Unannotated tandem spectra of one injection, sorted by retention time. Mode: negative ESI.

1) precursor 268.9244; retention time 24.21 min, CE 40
(51.2637;15.7)
(100.5645;16.1)
(157.1345;16.3)
(171.8313;15.1)
(217.8923;100.0)

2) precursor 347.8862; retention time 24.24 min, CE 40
(64.0105;99.6)
(93.9120;100.0)
(211.0450;93.4)
(276.1467;94.4)

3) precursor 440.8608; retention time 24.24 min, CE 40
(65.1542;11.9)
(88.3863;11.8)
(141.7412;11.7)
(216.4388;100.0)
(225.2720;11.2)
(400.8668;37.0)

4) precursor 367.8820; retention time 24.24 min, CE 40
(186.9969;29.6)
(209.8451;26.3)
(217.1768;100.0)
(217.2031;76.5)
(366.2531;24.3)

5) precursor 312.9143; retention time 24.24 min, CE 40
(56.5684;13.5)
(111.2203;11.7)
(167.3359;12.8)
(186.1478;10.6)
(216.3127;100.0)
(279.3403;13.3)

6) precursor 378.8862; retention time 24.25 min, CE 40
(67.0232;76.8)
(125.0932;78.3)
(147.1684;72.2)
(165.0267;76.8)
(187.0072;83.8)
(226.2734;100.0)
(321.7229;74.7)
(328.2569;72.2)
(341.7507;81.2)

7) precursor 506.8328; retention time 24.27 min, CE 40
(56.9946;29.9)
(63.0215;10.8)
(84.9599;10.2)
(188.9389;20.4)
(192.0651;10.2)
(222.7433;12.3)
(222.7657;24.2)
(400.8671;56.0)
(406.3863;10.3)
(506.8318;100.0)

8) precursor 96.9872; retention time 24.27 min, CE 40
(56.9946;100.0)
(78.9657;17.6)
(79.9555;9.8)

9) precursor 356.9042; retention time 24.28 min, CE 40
(61.8937;9.5)
(69.8370;11.8)
(81.8740;10.3)
(100.7094;9.1)
(111.7092;8.4)
(215.3912;100.0)
(215.4165;14.2)
(240.0934;10.0)
(279.3625;10.9)
(303.6021;17.0)

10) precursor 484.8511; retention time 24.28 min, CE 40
(90.9095;91.4)
(119.0937;81.2)
(124.0646;79.5)
(311.0680;86.5)
(351.7542;100.0)

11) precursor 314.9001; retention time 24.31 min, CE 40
(162.1880;13.3)
(171.0268;11.8)
(175.0191;11.2)
(181.1188;11.0)
(216.1828;10.1)
(216.2043;100.0)
(226.2721;17.1)
(246.9967;12.3)
(262.2457;13.5)
(265.0909;11.8)

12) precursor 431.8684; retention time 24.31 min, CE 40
(152.0207;37.9)
(157.1357;48.7)
(187.0036;54.9)
(219.8471;100.0)
(219.8721;91.3)
(226.2737;62.4)
(326.6834;43.3)

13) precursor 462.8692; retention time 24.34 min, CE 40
(133.8885;12.7)
(157.1305;13.1)
(167.0776;12.8)
(216.0861;100.0)
(216.1121;31.4)
(400.8711;14.5)

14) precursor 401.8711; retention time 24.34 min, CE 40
(80.0726;26.2)
(214.1425;21.1)
(219.0007;100.0)
(226.2735;27.8)
(279.3397;27.4)
(354.1003;22.8)
(401.8717;45.4)

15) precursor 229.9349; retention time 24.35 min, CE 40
(50.0113;21.9)
(65.3232;21.7)
(106.3776;21.5)
(115.4465;21.7)
(144.1570;22.5)
(189.9411;44.1)
(216.6957;100.0)
(216.7223;84.5)

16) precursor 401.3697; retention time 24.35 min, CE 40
(53.2483;17.7)
(61.6123;18.1)
(81.3083;16.2)
(191.7565;18.0)
(216.0783;100.0)
(216.1050;83.2)
(279.3320;20.1)

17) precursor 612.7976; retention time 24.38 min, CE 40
(64.1662;6.9)
(69.8379;7.8)
(77.2779;5.9)
(159.5029;6.5)
(191.2897;6.2)
(199.7136;6.3)
(215.0666;100.0)
(565.2792;7.8)
(612.7981;38.2)

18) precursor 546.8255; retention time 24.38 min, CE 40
(70.0907;15.8)
(142.8474;19.7)
(188.9390;21.5)
(223.0316;40.3)
(331.2927;17.8)
(400.8703;24.7)
(506.8330;23.8)
(546.8301;100.0)

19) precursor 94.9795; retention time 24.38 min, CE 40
(76.9689;100.0)
(94.9795;40.6)

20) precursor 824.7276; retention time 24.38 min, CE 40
(52.0192;8.8)
(86.0529;8.6)
(214.9987;100.0)
(215.0250;31.2)
(296.9350;10.3)
(338.9798;10.1)
(350.9172;12.6)
(503.5276;10.1)
(723.8536;10.1)

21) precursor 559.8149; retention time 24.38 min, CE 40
(100.8702;9.2)
(110.1231;8.9)
(152.9790;11.9)
(187.0014;9.9)
(211.9587;9.3)
(214.9842;41.2)
(215.0104;100.0)
(553.3635;9.3)
(559.8138;43.2)

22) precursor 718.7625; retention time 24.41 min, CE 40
(187.0003;80.3)
(373.6588;72.2)
(449.3036;64.6)
(461.7763;75.6)
(535.8230;80.8)
(588.6675;67.8)
(606.7378;100.0)

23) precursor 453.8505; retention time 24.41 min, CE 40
(50.0691;33.8)
(53.9586;43.9)
(73.9888;34.7)
(133.8876;47.5)
(187.0068;36.4)
(222.2744;37.0)
(279.3418;40.9)
(382.3399;39.5)
(400.8650;60.1)
(453.8518;100.0)

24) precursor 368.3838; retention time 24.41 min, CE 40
(133.8868;11.1)
(189.8800;8.7)
(214.9900;30.8)
(215.0156;100.0)
(226.2701;10.3)

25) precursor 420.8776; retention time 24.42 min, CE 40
(50.9119;9.1)
(52.4943;11.2)
(70.5051;9.1)
(157.2139;10.1)
(215.9133;100.0)
(275.2867;10.9)

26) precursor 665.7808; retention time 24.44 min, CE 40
(111.4405;41.1)
(113.4065;37.6)
(155.0292;41.0)
(187.0112;44.6)
(222.5721;100.0)
(272.5598;45.5)
(353.5436;60.2)

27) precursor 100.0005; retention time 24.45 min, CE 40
(51.6716;22.7)
(56.9945;25.4)
(60.0079;100.0)
(64.1430;20.7)

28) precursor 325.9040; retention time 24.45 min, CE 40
(133.8825;100.0)
(146.1274;68.0)
(167.0931;86.7)
(229.2374;71.5)

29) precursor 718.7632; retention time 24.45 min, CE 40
(56.5675;9.3)
(156.7132;10.4)
(215.4697;15.2)
(215.4948;100.0)
(294.5166;9.8)
(628.5515;10.9)

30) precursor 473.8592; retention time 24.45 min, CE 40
(56.5673;9.1)
(62.6814;9.3)
(72.3015;9.1)
(80.0320;10.4)
(88.3875;12.5)
(215.4881;100.0)
(244.9745;9.4)
(353.5203;11.6)
(353.5703;14.1)
(461.7934;11.1)

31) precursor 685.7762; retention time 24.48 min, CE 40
(157.1386;95.0)
(187.0042;88.4)
(226.2751;100.0)
(279.3500;94.8)
(318.8743;80.5)
(327.3844;79.4)

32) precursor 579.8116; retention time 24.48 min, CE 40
(69.9504;22.2)
(97.1248;21.3)
(111.1065;24.4)
(226.2636;29.4)
(461.8052;22.1)
(550.7893;22.6)
(579.8092;100.0)

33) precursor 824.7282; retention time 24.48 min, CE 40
(55.0741;71.3)
(133.8868;79.6)
(187.0005;83.0)
(226.2603;100.0)
(272.8605;84.0)
(637.4550;81.0)

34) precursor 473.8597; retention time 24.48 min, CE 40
(67.0012;62.9)
(89.0666;95.4)
(157.1349;100.0)
(165.8356;69.6)
(234.9385;70.4)
(273.8313;61.6)
(377.2194;74.1)

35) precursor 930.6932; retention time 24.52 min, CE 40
(72.0099;19.9)
(125.9125;23.6)
(186.9958;24.4)
(219.8069;100.0)
(661.0655;24.0)
(905.1772;31.7)

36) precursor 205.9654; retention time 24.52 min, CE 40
(56.9946;31.9)
(60.0080;43.3)
(76.0693;23.5)
(161.9753;26.1)
(162.9594;26.8)
(179.9849;38.1)
(205.9651;100.0)

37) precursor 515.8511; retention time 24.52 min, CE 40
(141.8713;9.1)
(156.9143;9.3)
(215.2065;19.5)
(215.2324;100.0)
(350.8180;9.4)
(354.3166;9.4)

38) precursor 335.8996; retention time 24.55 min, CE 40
(161.4189;10.0)
(216.7120;100.0)

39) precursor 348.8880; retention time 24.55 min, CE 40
(69.8370;15.3)
(73.5933;13.8)
(91.8702;15.6)
(115.3247;13.3)
(157.0452;14.9)
(170.3592;14.6)
(175.9040;13.8)
(217.5245;100.0)
(290.3732;16.6)

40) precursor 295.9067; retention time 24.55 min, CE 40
(100.5623;96.6)
(133.8863;100.0)
(180.5231;92.5)

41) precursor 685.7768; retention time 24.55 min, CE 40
(139.1370;83.8)
(187.0034;87.2)
(360.4420;72.1)
(461.7856;91.6)
(511.8925;75.3)
(594.0400;77.5)
(628.4514;100.0)

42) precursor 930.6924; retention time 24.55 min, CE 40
(68.0235;56.1)
(217.1058;51.8)
(354.8948;65.9)
(461.7720;62.2)
(536.0982;65.4)
(710.8901;100.0)
(795.4767;70.3)

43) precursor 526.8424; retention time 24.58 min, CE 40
(157.1277;100.0)
(188.9394;86.5)
(316.3113;92.4)
(343.0507;85.5)
(432.8804;88.6)

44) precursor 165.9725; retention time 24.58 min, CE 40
(51.7236;13.1)
(52.4003;12.2)
(60.0079;100.0)
(88.3884;22.1)
(139.9930;16.7)

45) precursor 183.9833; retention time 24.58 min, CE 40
(53.6667;36.4)
(60.0081;100.0)
(63.0035;41.5)
(83.8113;33.3)
(115.4411;40.3)
(133.8881;43.8)

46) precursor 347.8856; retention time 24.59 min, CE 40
(51.0065;71.5)
(54.9767;79.4)
(111.0505;100.0)
(166.0105;89.9)
(188.9388;99.7)
(206.9483;99.1)
(294.9020;90.1)

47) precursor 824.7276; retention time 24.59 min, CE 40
(50.9995;49.7)
(133.8896;69.7)
(485.5327;54.5)
(631.8035;52.8)
(667.7825;62.4)
(710.7043;100.0)

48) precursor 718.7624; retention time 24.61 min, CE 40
(214.9940;50.9)
(215.0203;100.0)
(226.2700;13.5)
(246.1940;10.5)
(255.7297;10.2)
(448.3796;11.7)
(532.1437;11.7)
(598.6666;12.1)
(620.7689;12.1)

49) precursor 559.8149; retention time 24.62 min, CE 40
(86.3226;10.2)
(126.5824;11.7)
(135.3217;10.2)
(215.5591;22.8)
(215.5840;100.0)
(303.6450;21.0)
(353.5542;12.0)
(429.5186;11.7)
(461.7855;10.7)
(559.8132;49.9)

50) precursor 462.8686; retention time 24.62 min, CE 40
(59.2936;15.9)
(61.8540;16.7)
(78.3494;17.9)
(88.3871;17.0)
(97.7180;16.6)
(115.4409;19.0)
(217.9957;100.0)
(255.6273;16.9)
(317.9309;17.0)
(376.6343;16.8)

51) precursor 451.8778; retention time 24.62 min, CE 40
(157.1316;93.7)
(277.1233;100.0)
(279.3435;95.7)
(335.9923;79.4)

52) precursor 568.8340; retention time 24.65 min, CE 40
(50.9561;72.0)
(56.5660;82.5)
(63.6801;85.9)
(69.4020;87.2)
(78.2934;82.5)
(88.2489;74.8)
(119.2545;90.6)
(186.9912;94.2)
(343.1758;100.0)

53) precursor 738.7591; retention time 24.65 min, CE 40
(218.7879;89.7)
(226.2657;77.4)
(279.3434;100.0)
(286.9600;92.3)
(590.9288;70.3)
(596.9590;69.9)

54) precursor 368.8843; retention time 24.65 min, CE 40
(100.5990;82.1)
(176.4739;82.3)
(239.6588;89.4)
(260.6913;83.7)
(279.3464;100.0)
(314.5080;89.4)

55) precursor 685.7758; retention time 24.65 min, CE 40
(157.1353;100.0)
(341.3639;93.8)
(394.7859;83.1)
(564.3787;97.0)

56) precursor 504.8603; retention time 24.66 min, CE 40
(89.8875;66.1)
(185.7886;65.9)
(395.0957;73.5)
(407.3201;62.9)
(429.9772;77.3)
(461.7541;100.0)
(491.3802;77.0)

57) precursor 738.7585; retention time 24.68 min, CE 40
(52.9067;10.8)
(157.1311;14.1)
(171.8271;12.3)
(186.9983;13.2)
(215.0605;100.0)
(215.0872;55.2)
(461.7701;13.7)

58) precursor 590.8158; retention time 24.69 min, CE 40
(81.9325;78.3)
(88.0166;100.0)
(130.8526;83.2)
(186.9988;98.3)
(260.3018;86.1)
(313.9562;78.4)

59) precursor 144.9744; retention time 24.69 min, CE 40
(69.8370;100.0)
(72.6803;75.5)
(78.8100;97.8)
(108.9138;79.9)

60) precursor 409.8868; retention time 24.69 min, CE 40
(60.5748;10.5)
(68.3329;9.9)
(77.2990;9.0)
(80.3260;8.3)
(88.3847;11.5)
(99.0960;9.9)
(143.5629;8.8)
(216.0258;100.0)
(226.2663;10.4)

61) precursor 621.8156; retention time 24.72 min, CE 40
(71.5132;57.6)
(78.6508;59.4)
(100.5645;87.1)
(104.7050;57.8)
(132.3067;66.0)
(158.7597;63.6)
(226.2628;100.0)
(353.5410;77.6)
(457.7233;63.7)

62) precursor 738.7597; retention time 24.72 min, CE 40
(114.9148;6.8)
(133.8840;7.7)
(157.1367;7.0)
(214.7578;100.0)
(214.7830;16.6)
(461.7632;7.5)
(471.4419;8.0)
(534.7817;7.1)

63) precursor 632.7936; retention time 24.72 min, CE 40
(68.9338;30.7)
(99.0322;36.2)
(158.9198;40.6)
(219.0123;100.0)
(219.0380;69.8)
(231.9296;34.1)
(447.3156;33.6)
(482.6522;36.5)
(628.5233;50.6)

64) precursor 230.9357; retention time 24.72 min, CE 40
(51.6445;27.4)
(56.5675;29.7)
(56.5802;31.2)
(65.8337;28.1)
(69.8373;31.9)
(79.5695;31.8)
(92.3662;26.0)
(190.9423;55.4)
(208.9529;74.8)
(218.9988;100.0)

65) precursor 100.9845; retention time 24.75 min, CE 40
(52.1152;12.2)
(56.9945;100.0)
(60.9920;62.3)
(66.4564;12.7)
(88.8464;13.3)
(90.2657;14.3)

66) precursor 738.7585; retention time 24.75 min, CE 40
(77.0521;75.2)
(85.9099;69.5)
(99.0942;75.8)
(141.0747;90.6)
(157.1255;72.4)
(226.2815;76.8)
(279.3417;100.0)
(304.8665;73.7)
(308.3061;80.8)
(710.1438;99.5)

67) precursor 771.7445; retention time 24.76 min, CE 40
(157.1298;56.8)
(226.2776;67.5)
(522.0889;62.9)
(536.2672;65.8)
(710.1199;100.0)

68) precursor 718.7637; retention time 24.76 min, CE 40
(186.9981;54.1)
(351.4273;57.0)
(557.7466;54.5)
(592.5529;47.9)
(605.2313;50.0)
(674.5875;54.2)
(684.7720;67.4)
(710.9972;100.0)

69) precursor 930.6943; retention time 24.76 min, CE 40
(57.9233;67.2)
(125.8683;63.9)
(187.0020;99.9)
(711.0609;100.0)
(824.4421;75.9)
(860.0477;85.1)
(906.9121;74.9)

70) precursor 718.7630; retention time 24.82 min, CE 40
(51.3086;15.7)
(57.1140;13.7)
(65.5803;12.8)
(69.8376;14.4)
(105.0465;16.5)
(109.6481;16.9)
(216.4777;100.0)
(216.5031;25.1)
(329.4785;14.4)
(465.4283;14.1)

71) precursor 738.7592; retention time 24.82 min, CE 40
(59.0809;47.6)
(120.9321;45.5)
(157.8711;46.0)
(260.9620;41.2)
(269.6973;42.2)
(612.7969;45.9)
(711.8956;100.0)

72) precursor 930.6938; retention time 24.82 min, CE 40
(94.9966;46.6)
(133.8899;45.1)
(168.0718;40.3)
(226.2619;47.3)
(313.2764;43.8)
(543.8430;49.1)
(577.9955;48.1)
(711.9586;100.0)

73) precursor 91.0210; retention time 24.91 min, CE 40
(59.9662;20.9)
(74.9896;100.0)
(75.9611;9.0)
(85.9344;7.1)

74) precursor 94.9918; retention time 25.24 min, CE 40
(76.9689;100.0)
(94.9918;27.1)

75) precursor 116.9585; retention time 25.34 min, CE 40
(51.3065;31.0)
(60.9921;100.0)
(65.0024;33.2)
(67.5036;33.8)
(70.1967;31.5)
(76.4216;31.9)
(76.4282;36.6)
(82.0555;31.2)
(90.8065;36.3)
(94.7579;34.4)

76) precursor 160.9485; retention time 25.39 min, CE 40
(50.0392;35.7)
(50.9269;29.6)
(60.9918;100.0)
(72.9689;49.1)
(157.1284;40.7)

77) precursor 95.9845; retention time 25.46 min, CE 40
(50.1656;45.0)
(50.8589;47.8)
(62.6782;45.8)
(75.7803;41.1)
(77.9685;100.0)
(94.3816;40.7)

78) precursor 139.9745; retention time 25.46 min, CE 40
(66.0116;98.4)
(76.4095;100.0)
(119.8005;93.7)
(126.8365;99.3)

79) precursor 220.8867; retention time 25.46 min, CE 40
(56.9947;29.6)
(59.9842;33.1)
(219.2335;100.0)
(220.8859;55.4)

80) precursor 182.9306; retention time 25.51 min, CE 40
(55.3766;100.0)
(133.8865;94.4)

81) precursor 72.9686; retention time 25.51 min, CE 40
(69.5494;100.0)

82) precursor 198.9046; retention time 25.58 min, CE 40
(60.9919;100.0)
(62.6778;17.1)
(84.2224;18.4)
(154.9151;22.8)
(180.9096;18.4)

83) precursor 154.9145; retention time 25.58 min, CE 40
(59.0274;96.6)
(59.9839;97.1)
(133.8913;100.0)
(151.0892;93.9)

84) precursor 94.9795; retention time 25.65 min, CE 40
(76.9689;100.0)
(94.9795;48.9)

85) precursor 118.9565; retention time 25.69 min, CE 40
(51.0963;65.3)
(58.6692;59.2)
(60.9919;100.0)
(66.6055;71.7)
(68.0903;59.4)
(87.2198;62.6)
(88.3861;69.8)
(88.7771;60.9)

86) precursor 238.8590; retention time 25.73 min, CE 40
(74.5501;16.8)
(99.5945;17.4)
(100.5649;24.4)
(102.2769;19.4)
(128.3216;17.9)
(218.6942;100.0)

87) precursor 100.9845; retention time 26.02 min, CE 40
(55.6030;81.9)
(56.9946;100.0)
(58.4938;86.9)
(60.6964;74.7)
(62.8260;85.5)
(74.6096;94.6)
(77.2043;74.4)

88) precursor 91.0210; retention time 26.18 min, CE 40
(59.9661;18.8)
(74.9896;100.0)
(91.0210;9.8)

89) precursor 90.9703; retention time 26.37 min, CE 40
(59.9660;30.4)
(62.6580;20.8)
(74.9895;100.0)
(84.5910;19.1)
(90.9698;30.8)

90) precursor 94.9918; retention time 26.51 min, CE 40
(58.9706;4.5)
(76.9689;100.0)
(94.9918;31.4)

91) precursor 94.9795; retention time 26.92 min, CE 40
(76.9689;100.0)
(94.9795;45.1)

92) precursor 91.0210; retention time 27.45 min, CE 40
(59.9661;27.4)
(74.9896;100.0)
(75.9609;6.6)

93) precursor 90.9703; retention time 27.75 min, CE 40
(59.9661;22.2)
(62.6574;15.9)
(64.2646;16.4)
(65.0238;14.6)
(65.5432;17.2)
(67.2252;17.8)
(69.8373;15.1)
(74.9896;100.0)
(78.2950;16.2)
(88.3872;17.4)

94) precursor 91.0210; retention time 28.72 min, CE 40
(59.9663;21.2)
(74.9896;100.0)
(75.9611;9.2)
(91.0212;6.6)

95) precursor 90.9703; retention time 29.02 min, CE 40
(59.9660;29.2)
(74.9895;100.0)
(90.9704;22.2)

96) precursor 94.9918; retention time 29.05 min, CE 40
(58.9707;4.6)
(76.9689;100.0)
(94.9918;39.8)

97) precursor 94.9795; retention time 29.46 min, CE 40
(58.9705;5.3)
(76.9688;100.0)
(94.9796;51.3)

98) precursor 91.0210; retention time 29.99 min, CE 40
(59.9661;25.4)
(65.0019;6.4)
(74.9896;100.0)
(75.9611;14.0)
(91.0210;7.9)

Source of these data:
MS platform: Thermo Q Exactive Orbitrap
Preparation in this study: DMEM plus 10% FBS, with or without 0.2 mM hydrogen peroxide for 30 min, frozen, extracted with methanol plus amino acid internal standards, dried, reconstituted. ZIC-pHILIC column, Q Exactive Orbitrap.
Study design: Cell culture medium (DMEM with 10% fetal bovine serum) was treated with or without hydrogen peroxide to find catabolic products of tryptophan. The metabolomes of treated and untreated medium were compared by untargeted LC-MS.
Sample: run type: medium control; material: DMEM with 10% fetal bovine serum; group: +DON; chromatography: HILIC; SeQuant ZIC-pHILIC 5um polymer, 150x2.1mm
Project: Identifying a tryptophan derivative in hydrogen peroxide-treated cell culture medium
